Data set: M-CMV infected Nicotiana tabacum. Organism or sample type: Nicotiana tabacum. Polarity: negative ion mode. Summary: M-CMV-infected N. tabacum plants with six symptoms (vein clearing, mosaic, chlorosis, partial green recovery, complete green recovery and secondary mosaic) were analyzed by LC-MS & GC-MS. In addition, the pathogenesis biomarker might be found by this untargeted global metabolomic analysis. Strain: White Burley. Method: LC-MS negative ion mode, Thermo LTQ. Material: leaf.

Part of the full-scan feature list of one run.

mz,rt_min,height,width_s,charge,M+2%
557.4,5.27,1.0e3,7,-,-
426.7,5.27,9.3e2,3,-,-
822.7,5.27,9.1e2,6,-,-
847.4,5.27,5.6e3,14,-,-
787.7,5.27,2.7e3,12,-,-
416.3,5.27,1.9e3,3,-,-
336.5,5.27,1.8e3,3,-,-
677.5,5.27,1.6e3,5,-,-
287.3,5.27,1.6e3,7,-,-
713.7,5.27,1.6e3,8,-,-
398.4,5.27,1.5e3,5,-,-
625.3,5.27,1.3e3,3,-,-
690.9,5.27,1.1e3,2,-,-
959.2,5.27,1.1e3,6,-,-
791.6,5.27,7.1e2,3,-,-
296.6,5.28,4.0e3,2,-,-
872.9,5.28,3.9e3,2,-,-
428.7,5.28,2.2e3,2,-,-
268.5,5.28,1.9e3,4,-,-
414.3,5.28,1.8e3,7,-,-
562.9,5.28,1.4e3,2,-,-
753.6,5.28,1.1e3,3,-,-
920.9,5.28,1.0e3,4,-,-
192.3,5.28,9.8e2,5,-,-
308.5,5.29,4.4e3,2,-,-
627.5,5.29,2.0e3,2,-,-
348.5,5.29,2.0e3,15,-,-
651.5,5.29,1.8e3,6,-,-
419.3,5.29,1.7e3,3,-,-
418.4,5.29,1.6e3,2,-,-
890.4,5.29,1.5e3,5,-,-
274.3,5.29,1.4e3,5,-,-
747.1,5.29,8.2e2,4,-,-
243.3,5.30,6.6e3,4,-,-
106.3,5.30,5.8e3,3,-,-
358.5,5.30,4.4e3,5,-,-
611.4,5.30,2.3e3,3,-,-
820.7,5.30,1.6e3,6,-,-
955.5,5.30,1.6e3,4,-,-
108.0,5.30,1.5e3,6,-,-
655.6,5.30,1.5e3,4,-,-
240.2,5.30,1.0e3,8,-,-
779.6,5.30,8.3e2,4,-,-
597.2,5.30,5.4e3,1,-,-
929.1,5.30,5.1e3,3,-,-
903.1,5.30,4.1e3,4,-,-
886.5,5.30,3.9e3,3,-,-
711.6,5.30,3.6e3,2,-,-
629.0,5.30,3.3e3,3,-,-
710.6,5.30,3.1e3,1,-,-
505.5,5.30,3.0e3,4,-,-
459.5,5.30,2.7e3,6,-,-
610.5,5.30,2.3e3,4,-,-
370.5,5.30,2.2e3,6,-,-
960.4,5.30,2.0e3,4,-,-
899.1,5.30,2.0e3,8,-,-
700.8,5.30,1.8e3,2,-,-
727.6,5.30,1.3e3,2,-,-
434.7,5.30,1.1e3,3,-,-
681.1,5.31,4.5e3,2,1,-
875.4,5.31,4.0e3,8,-,-
357.1,5.31,3.8e3,14,-,-
355.4,5.31,3.5e3,2,-,-
111.1,5.31,3.0e3,11,-,-
292.5,5.31,2.6e3,3,-,-
339.7,5.31,2.2e3,4,-,-
628.6,5.31,2.1e3,2,-,-
599.1,5.31,1.8e3,4,-,-
465.2,5.31,1.6e3,3,-,-
945.1,5.31,1.4e3,6,-,-
709.8,5.31,1.3e3,4,-,-
364.4,5.31,1.2e3,5,-,-
716.6,5.31,1.1e3,4,-,-
785.5,5.31,1.0e3,5,-,-
440.5,5.31,8.2e2,4,-,-
698.0,5.32,4.3e3,2,-,-
353.4,5.32,2.3e3,8,-,-
526.5,5.32,2.1e3,2,-,-
740.8,5.32,1.8e3,2,-,-
507.3,5.32,1.7e3,5,-,-
821.8,5.32,1.5e3,7,-,-
909.6,5.32,1.3e3,5,-,-
423.5,5.32,1.1e3,4,-,-
352.5,5.33,4.5e3,1,-,-
343.3,5.33,4.2e3,4,-,-
237.3,5.33,3.9e3,2,-,-
398.6,5.33,2.9e3,3,-,-
261.3,5.33,1.7e3,3,-,-
418.9,5.33,1.3e3,3,-,-
705.8,5.33,1.2e3,4,-,-
947.1,5.33,1.2e3,2,-,-
272.4,5.33,5.3e3,4,-,-
860.8,5.33,5.2e3,3,-,-
876.8,5.33,5.1e3,2,-,-
338.3,5.33,5.0e3,2,-,-
341.2,5.33,4.2e3,3,-,-
848.8,5.33,4.2e3,5,-,-
899.5,5.33,4.0e3,2,-,-
675.2,5.33,3.9e3,5,-,-
911.3,5.33,3.3e3,5,-,-
353.2,5.33,3.0e3,3,-,-
273.2,5.33,2.8e3,3,-,-
731.4,5.33,2.2e3,3,-,-
454.7,5.33,2.1e3,2,-,-
420.9,5.33,2.0e3,3,-,-
524.8,5.33,2.0e3,2,-,-
232.2,5.33,1.8e3,13,-,-
457.2,5.33,1.7e3,4,-,-
768.9,5.33,1.5e3,5,-,-
389.3,5.33,1.4e3,12,-,-
857.6,5.33,1.1e3,6,-,-
849.4,5.34,4.8e3,4,-,-
633.5,5.34,4.8e3,3,-,-
620.4,5.34,4.4e3,4,-,-
545.2,5.34,4.3e3,1,-,-
379.2,5.34,3.9e3,2,-,-
399.4,5.34,3.4e3,3,-,-
943.7,5.34,2.9e3,2,-,-
863.4,5.34,2.2e3,4,-,-
971.9,5.34,1.9e3,3,-,-
525.6,5.34,1.8e3,3,-,-
480.5,5.34,1.8e3,2,-,-
306.4,5.34,1.2e3,3,-,-
619.1,5.34,1.2e3,3,-,-
471.1,5.34,8.9e2,6,-,-
400.5,5.35,5.1e3,4,-,-
114.1,5.35,4.3e3,195,-,-
125.0,5.35,3.7e3,25,-,-
305.3,5.35,3.3e3,2,-,-
851.5,5.35,2.5e3,2,-,-
461.7,5.35,1.8e3,2,-,-
93.9,5.35,1.7e3,2,-,-
453.5,5.35,1.5e3,10,-,-
891.2,5.35,1.4e3,7,-,-
888.3,5.35,5.2e3,6,-,-
384.9,5.35,3.5e3,6,-,-
898.5,5.35,1.7e3,5,-,-
209.3,5.35,1.4e3,4,-,-
691.4,5.35,1.4e3,5,-,-
527.4,5.36,5.4e3,1,-,-
152.1,5.36,3.4e3,10,-,-
207.2,5.36,2.5e3,8,-,-
698.4,5.36,2.1e3,3,-,-
287.4,5.36,1.9e3,3,-,-
859.3,5.36,1.8e3,4,-,-
724.6,5.36,1.6e3,2,-,-
388.5,5.36,1.4e3,7,-,-
615.4,5.37,5.8e3,2,1,-
370.9,5.37,4.5e3,3,-,-
916.4,5.37,4.5e3,9,1,-
503.4,5.37,4.0e3,3,-,-
604.8,5.37,1.2e3,3,-,-
349.3,5.37,1.1e3,5,-,-
195.2,5.37,1.0e3,3,-,-
756.6,5.37,6.2e3,2,1,-
958.4,5.37,5.5e3,2,1,-
957.0,5.37,2.8e3,2,-,-
743.6,5.37,2.3e3,5,-,-
668.6,5.37,1.8e3,3,-,-
871.4,5.37,1.7e3,5,-,-
742.7,5.37,1.4e3,4,-,-
692.8,5.37,1.2e3,4,-,-
275.3,5.38,6.2e3,2,-,-
138.0,5.38,5.8e3,141,-,-
412.6,5.38,2.2e3,7,-,-
627.3,5.38,2.0e3,5,-,-
688.5,5.38,1.8e3,3,-,-
456.8,5.38,1.8e3,5,-,-
969.5,5.38,1.5e3,4,-,-
421.4,5.39,6.6e3,2,1,-
631.6,5.39,3.5e3,2,-,-
482.5,5.39,3.0e3,4,-,-
721.8,5.39,2.7e3,4,-,-
894.6,5.39,2.3e3,6,-,-
382.4,5.39,2.3e3,3,-,-
639.3,5.39,1.8e3,2,-,-
467.2,5.39,1.7e3,5,-,-
384.4,5.39,1.6e3,7,-,-
428.4,5.39,1.4e3,2,-,-
652.7,5.39,1.2e3,2,-,-
239.3,5.40,6.4e3,2,-,-
641.5,5.40,4.6e3,3,-,-
468.2,5.40,3.7e3,3,-,-
414.6,5.40,3.1e3,4,-,-
182.1,5.40,2.1e3,47,-,-
455.4,5.40,2.0e3,4,-,-
539.5,5.40,1.8e3,2,-,-
563.7,5.40,1.5e3,5,-,-
480.4,5.40,1.5e3,2,-,-
300.3,5.40,6.7e3,2,-,-
352.4,5.40,6.2e3,2,-,-
351.3,5.40,6.0e3,2,-,-
586.6,5.40,5.5e3,2,-,-
637.3,5.40,5.2e3,4,-,-
700.6,5.40,5.0e3,2,-,-
587.4,5.40,4.3e3,1,-,-
301.3,5.40,4.1e3,2,-,-
512.6,5.40,4.0e3,2,-,-
862.4,5.40,4.0e3,7,-,-
872.8,5.40,3.7e3,3,-,-
